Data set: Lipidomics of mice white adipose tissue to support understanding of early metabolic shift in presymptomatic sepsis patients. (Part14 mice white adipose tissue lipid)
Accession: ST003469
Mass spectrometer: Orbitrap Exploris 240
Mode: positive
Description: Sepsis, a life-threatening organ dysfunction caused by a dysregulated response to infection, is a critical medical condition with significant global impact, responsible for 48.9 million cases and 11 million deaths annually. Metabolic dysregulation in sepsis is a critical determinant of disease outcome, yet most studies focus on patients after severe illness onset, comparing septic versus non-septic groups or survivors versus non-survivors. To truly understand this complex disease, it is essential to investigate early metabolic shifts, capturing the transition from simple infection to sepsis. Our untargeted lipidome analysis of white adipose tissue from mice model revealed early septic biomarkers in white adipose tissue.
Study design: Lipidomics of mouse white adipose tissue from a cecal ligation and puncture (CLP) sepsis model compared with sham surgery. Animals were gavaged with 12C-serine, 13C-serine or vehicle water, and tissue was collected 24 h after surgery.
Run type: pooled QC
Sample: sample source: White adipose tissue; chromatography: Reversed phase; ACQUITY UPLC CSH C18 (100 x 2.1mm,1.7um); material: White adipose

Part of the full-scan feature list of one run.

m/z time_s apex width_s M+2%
281.051 760 8.2e5 9 -
635.544 760 6.6e5 10 -
1105.266 761 1.1e6 12 -
907.313 761 9.9e5 12 -
939.342 761 6.6e5 10 -
908.301 761 6.6e5 10 -
918.311 762 7.2e5 12 -
790.623 762 7.8e6 14 -
1073.239 762 2.0e6 16 68
777.233 762 1.1e6 78 -
810.597 763 1.5e6 14 -
964.301 764 6.1e6 10 91
913.234 764 5.2e6 13 -
936.269 765 8.5e5 9 -
785.654 766 1.7e6 12 18
791.625 767 1.4e6 14 -
1010.252 769 2.2e6 9 -
937.270 769 9.6e5 9 -
686.572 769 6.3e5 9 -
677.455 769 8.3e5 13 -
656.525 770 1.9e6 12 -
1025.264 771 6.2e5 22 -
657.528 772 1.0e6 10 -
661.480 772 9.0e5 12 -
990.186 773 2.0e6 9 -
745.193 773 1.2e6 12 17
823.278 773 6.2e5 13 -
846.310 775 8.3e5 12 -
661.559 775 8.6e5 15 -
796.584 777 1.8e6 14 25
660.556 777 1.7e6 16 -
949.198 777 7.4e5 12 -
631.470 778 2.6e6 9 -
665.510 778 6.5e5 16 -
615.496 779 4.6e6 10 -
950.201 779 8.7e5 11 -
638.572 781 9.7e5 9 12
668.263 781 2.6e6 9 43
1222.250 781 1.2e6 7 109
1076.273 782 6.2e5 7 -
566.551 783 9.0e5 8 -
1026.283 784 8.4e6 7 96
1005.167 784 4.7e6 7 88
991.184 784 4.6e6 6 37
990.189 784 3.7e6 5 -
864.647 784 7.7e5 7 -
989.183 785 2.5e6 4 -
1010.325 785 2.3e6 10 79
838.633 785 8.7e5 9 -
985.103 785 6.7e5 7 -
968.210 786 6.0e6 7 -
994.188 786 7.4e5 7 -
985.371 786 7.4e5 7 -
985.344 786 6.1e5 7 -
967.211 786 5.5e6 6 -
1072.235 786 4.7e6 5 92
1150.306 786 2.4e6 7 42
971.206 786 2.1e6 8 32
877.161 786 1.9e6 7 80
1148.308 786 1.8e6 7 -
1042.226 786 1.3e6 5 -
1160.231 786 1.2e6 4 70
1065.133 786 1.1e6 5 107
839.634 786 8.5e5 8 -
708.512 786 8.3e5 14 -
389.397 786 6.6e5 11 -
750.554 786 6.3e5 3 -
814.633 787 3.2e6 14 -
1086.249 787 3.1e6 5 101
1050.205 787 2.3e6 5 -
1029.178 787 1.5e6 5 37
686.573 787 1.4e6 5 -
1051.154 787 1.3e6 5 42
1104.173 787 1.2e6 5 -
891.211 787 8.8e5 4 -
774.565 787 7.0e5 4 -
772.565 787 6.6e5 5 -
1176.293 788 1.6e6 4 90
1162.289 788 1.6e6 5 -
1105.172 788 1.5e6 5 52
1028.181 788 1.1e6 5 -
892.213 788 8.6e5 4 52
676.552 788 7.8e5 7 -
652.588 788 4.6e6 3 -
1118.223 788 3.5e6 5 76
966.316 788 2.2e6 8 74
1117.227 788 1.3e6 3 -
684.204 788 1.2e6 12 59
682.541 788 1.1e6 3 -
1282.215 788 7.5e5 3 69
1190.316 789 8.3e6 5 104
575.503 789 8.0e6 4 -
313.274 789 6.7e6 4 -
638.572 789 6.1e6 3 -
1254.188 789 6.0e6 5 -
834.257 789 5.6e6 5 -
835.257 789 5.3e6 3 -
1059.257 789 5.3e6 5 -
1058.256 789 4.7e6 5 -
1310.250 789 4.6e6 3 -
593.514 789 4.5e6 3 -
1222.325 789 2.3e6 3 -
663.454 789 2.3e6 5 -
1062.254 789 2.2e6 5 -
677.467 789 2.0e6 4 -
954.264 789 2.0e6 3 -
680.481 789 1.8e6 4 -
1140.254 789 1.7e6 5 -
870.310 789 1.7e6 3 64
738.548 789 1.5e6 5 -
838.255 789 1.2e6 3 -
634.541 789 8.7e5 3 -
928.268 789 7.9e5 8 -
1210.270 789 7.9e5 3 -
745.549 789 7.8e5 3 -
1236.265 789 7.0e5 9 -
665.555 789 7.0e5 4 -
651.145 790 6.2e6 3 -
337.274 790 5.1e6 3 -
1254.281 790 3.8e6 3 -
225.043 792 6.9e6 3 -
1113.335 792 6.8e6 6 -
341.018 792 3.9e6 4 -
1098.319 792 3.5e6 5 -
430.090 792 3.3e6 3 -
268.572 792 3.0e6 5 -
356.070 792 8.0e6 3 -
1057.287 792 7.9e6 5 -
429.089 792 6.9e6 4 -
1099.322 792 6.7e6 5 -
1075.110 792 5.9e6 3 -
268.082 792 5.9e6 5 -
371.101 792 5.5e6 6 -
1075.502 792 4.8e6 5 -
445.120 792 4.6e6 5 -
268.331 792 4.3e6 5 -
415.037 792 4.3e6 5 -
1072.545 792 4.2e6 4 -
268.581 792 4.2e6 5 -
268.072 792 3.4e6 5 -
268.830 792 3.4e6 5 -
268.323 792 3.0e6 6 -
285.010 793 8.5e6 5 -
1118.349 793 7.8e6 6 -
308.026 793 4.5e6 5 -
816.223 793 3.8e6 4 -
357.067 793 2.6e6 5 -
268.823 793 2.4e6 5 -
446.121 793 2.4e6 5 -
227.022 793 2.3e6 6 -
1029.282 795 3.4e6 7 -
788.617 795 2.0e6 5 -
339.289 796 8.4e6 3 -
337.274 796 7.0e6 3 -
876.303 796 5.1e6 3 74
662.572 796 4.3e6 3 -
1087.330 796 2.9e6 3 -
1149.304 796 2.3e6 3 -
768.555 796 1.1e6 3 -
678.603 796 8.1e6 3 -
834.256 796 6.2e6 4 -
835.258 796 5.9e6 3 40
624.237 796 4.7e6 3 30
1105.178 796 3.9e6 3 72
1104.173 796 3.3e6 3 -
1010.326 796 2.6e6 3 81
1256.280 796 1.7e6 15 -
777.699 796 1.4e6 3 -
1049.204 797 5.4e6 7 -
1160.232 797 2.5e6 3 -
759.562 797 2.4e6 5 -
772.578 797 1.4e6 7 -
1180.191 797 1.2e6 8 -
1254.282 798 5.2e6 21 -
663.454 798 3.6e6 21 -
952.262 798 3.4e6 3 -
779.242 798 1.7e6 8 -
766.236 798 1.6e6 5 -
803.253 798 1.4e6 5 -
1352.406 798 1.2e6 5 -
782.576 798 1.1e6 5 -
632.525 798 4.1e6 4 -
953.265 798 3.6e6 3 43
388.394 798 3.0e6 34 -
799.668 798 2.6e6 5 -
764.567 798 2.3e6 3 -
1353.405 798 1.7e6 4 72
637.486 798 1.5e6 5 -
832.489 798 1.4e6 5 -
802.248 798 1.1e6 3 -
804.844 798 9.6e5 5 -
1223.327 799 7.0e6 4 73
1222.325 799 5.6e6 8 -
1026.282 799 4.8e6 7 92
757.226 799 1.7e6 3 -
806.595 799 1.4e6 9 -
796.586 799 1.2e6 8 -
1279.388 799 9.5e5 4 -
785.582 799 8.6e5 11 -
773.654 799 2.9e6 5 -
642.546 799 2.1e6 3 -
1236.262 799 1.9e6 14 97
1179.192 799 1.5e6 7 -
813.683 799 9.5e5 4 -
822.605 799 9.1e5 6 -
863.135 799 8.6e5 4 -
536.613 800 6.3e6 4 -
805.097 800 1.1e6 7 -
1235.251 800 1.1e6 6 -
791.916 800 1.1e6 5 -
1201.219 800 9.5e5 12 -
756.562 800 8.3e5 5 -
799.593 800 7.9e5 9 -
776.618 800 7.6e5 3 -
1254.191 801 2.2e6 16 -
596.526 801 1.7e6 3 -
1310.252 801 1.7e6 15 -
798.256 801 9.1e5 4 -
775.575 801 9.0e5 8 -
846.624 801 8.9e5 5 -
824.611 801 8.9e5 8 -
982.258 801 3.0e6 4 -
1223.249 801 2.4e6 14 -
667.528 801 1.7e6 3 -
708.512 801 1.6e6 17 -
1178.193 801 1.3e6 5 -
703.215 801 1.1e6 19 -
627.495 801 9.6e5 5 -
622.541 802 2.1e6 6 -
1117.355 802 1.8e6 12 -
722.529 802 1.6e6 18 -
806.478 802 1.0e6 4 -
743.548 802 7.4e5 6 -
964.301 803 3.9e6 3 -
1115.356 803 2.5e6 12 -
950.285 803 1.6e6 3 81
811.600 803 1.2e6 10 -
1141.204 803 8.3e5 5 -
605.584 803 8.1e5 3 -
985.730 803 7.6e5 6 -
936.269 803 2.5e6 5 74
815.214 803 1.3e6 3 -
793.587 803 1.2e6 4 -
817.605 803 9.3e5 8 -
765.576 803 7.7e5 12 -
1386.271 803 7.1e5 5 -
1199.220 804 6.7e6 19 -
1051.152 804 5.7e6 6 48
1132.275 804 4.8e6 6 -
1066.134 804 3.3e6 5 68
638.656 804 1.9e6 5 -
1156.184 804 1.7e6 7 -
1239.263 804 1.5e6 14 -
776.231 804 1.4e6 12 -
716.582 804 1.1e6 4 -
598.541 804 1.1e6 3 -
1159.179 804 1.0e6 5 -
658.541 804 1.0e6 6 -
1181.294 804 1.0e6 11 -
1328.209 804 8.4e5 7 -
1448.361 804 8.0e5 3 -
554.176 804 6.4e5 13 -
829.679 805 8.5e6 4 23
1086.251 805 7.8e6 6 96
1178.297 805 4.0e6 12 -
1065.133 805 2.9e6 6 -
565.567 805 2.3e6 6 -
1196.309 805 2.2e6 10 -
1222.248 805 2.2e6 13 -
1225.246 805 1.5e6 12 -
1155.182 805 1.4e6 6 -
1161.266 805 1.0e6 5 -
949.198 805 6.5e5 3 -
1162.283 805 6.1e6 7 94
1050.158 805 4.4e6 6 -
802.633 805 3.9e6 5 -
1027.179 805 3.2e6 6 87
826.633 805 2.3e6 4 -
938.127 805 2.0e6 4 58
748.621 805 1.9e6 5 -
794.312 805 1.7e6 3 -
1070.219 805 1.5e6 4 -
795.314 805 1.5e6 3 -
1011.166 805 1.2e6 5 -
1032.172 805 1.0e6 4 -
1088.323 805 9.2e5 4 -
1103.334 805 9.2e5 5 -
467.445 805 7.3e5 3 -
608.525 805 7.3e5 7 -
662.572 806 4.0e6 5 -
1049.150 806 3.2e6 6 -
1200.221 806 2.6e6 15 -
780.591 806 2.5e6 5 -
937.128 806 1.6e6 5 -
1099.219 806 9.6e5 7 -
799.669 807 3.8e6 5 21
818.195 807 3.2e6 3 47
1148.310 807 2.3e6 3 96
800.268 807 2.0e6 4 55
1270.240 807 1.6e6 12 58
702.567 807 1.4e6 3 -
804.593 807 1.1e6 8 -
668.531 807 6.5e5 3 -
1034.380 807 5.4e6 3 82
817.193 807 3.6e6 3 -
953.305 807 1.2e6 3 -
649.516 807 9.7e5 3 -
778.232 807 8.2e5 14 -
1279.392 807 6.1e5 4 -
624.557 808 2.6e6 4 -
891.211 808 2.4e6 3 61
972.295 808 2.2e6 3 -
644.562 808 1.7e6 3 -
1024.360 808 1.6e6 3 77
801.162 808 1.3e6 3 69
629.512 808 1.1e6 3 -
670.540 808 9.0e5 3 -
1212.269 808 8.5e5 13 -
627.535 808 6.9e5 3 -
832.294 809 1.1e6 3 -
728.265 809 1.0e6 5 -
709.514 809 9.2e5 11 -
729.267 809 8.2e5 3 -
989.186 810 5.9e6 5 -
1141.210 810 2.1e6 3 60
774.636 810 1.9e6 6 -
852.262 810 1.6e6 14 -
985.371 810 1.2e6 4 -
1025.262 810 1.1e6 3 -
985.343 810 1.1e6 5 -
904.333 810 9.2e5 8 52
638.608 810 6.4e5 4 -
664.624 810 6.2e5 3 -
1005.166 810 6.6e6 5 99
1084.343 810 5.5e6 6 91
1176.291 810 5.4e6 5 -
877.160 810 3.6e6 4 58
1010.251 810 3.0e6 4 -
1179.296 810 2.6e6 13 -
1346.239 810 2.0e6 14 -
949.198 810 1.6e6 5 -
1157.183 810 1.4e6 5 -
1211.271 810 1.3e6 14 -
814.339 810 1.2e6 3 -
238.099 810 1.2e6 19 -
1089.340 810 9.3e5 4 -
1055.311 810 8.5e5 3 -
1117.230 810 8.5e5 3 -
1282.293 810 7.2e5 8 -
1118.223 811 6.2e6 5 106
1174.285 811 2.7e6 4 -
803.249 811 2.3e6 3 -
804.247 811 2.0e6 3 -
950.201 811 1.8e6 3 -
360.363 811 1.1e6 19 -
1161.180 811 6.2e5 3 -
1447.159 812 3.3e6 6 80
1062.254 812 2.6e6 6 -
802.248 812 2.3e6 5 -
634.541 812 1.7e6 4 -
1208.274 812 1.5e6 16 -
741.196 812 1.1e6 3 -
720.613 812 7.8e5 4 -
1349.234 812 7.1e5 10 -
1290.271 812 6.7e5 5 -
630.193 812 6.4e5 13 -
998.290 812 8.6e6 21 -
1000.289 812 8.0e6 20 -
1285.274 812 4.9e6 6 67
1297.343 812 2.7e6 5 -
1002.286 812 2.7e6 4 -
738.549 812 2.4e6 22 -
1192.240 812 1.3e6 4 -
746.630 812 1.3e6 3 -
628.195 812 1.2e6 19 -
1104.192 812 1.2e6 4 55
732.615 812 1.2e6 3 -
853.260 812 6.5e5 6 -
1386.195 813 4.1e6 3 -
946.200 813 3.9e6 3 45
945.200 813 3.6e6 3 -
709.540 813 3.4e6 4 -
760.645 813 3.2e6 3 -
1255.281 813 3.2e6 6 -
931.218 813 3.0e6 3 -
680.480 813 2.3e6 22 -
1443.256 813 2.1e6 3 -
1342.335 813 2.0e6 5 52
1446.158 813 2.0e6 6 -
950.286 813 2.0e6 3 -
725.511 813 1.8e6 3 -
1341.336 813 1.5e6 5 -
1054.357 813 1.4e6 3 -
548.504 813 9.3e5 6 -
965.300 813 8.3e5 3 -
951.289 814 2.4e6 4 -
1345.240 814 2.1e6 12 -
1348.236 814 1.3e6 7 -
1058.255 814 8.0e6 6 -
1007.344 814 5.5e6 3 -
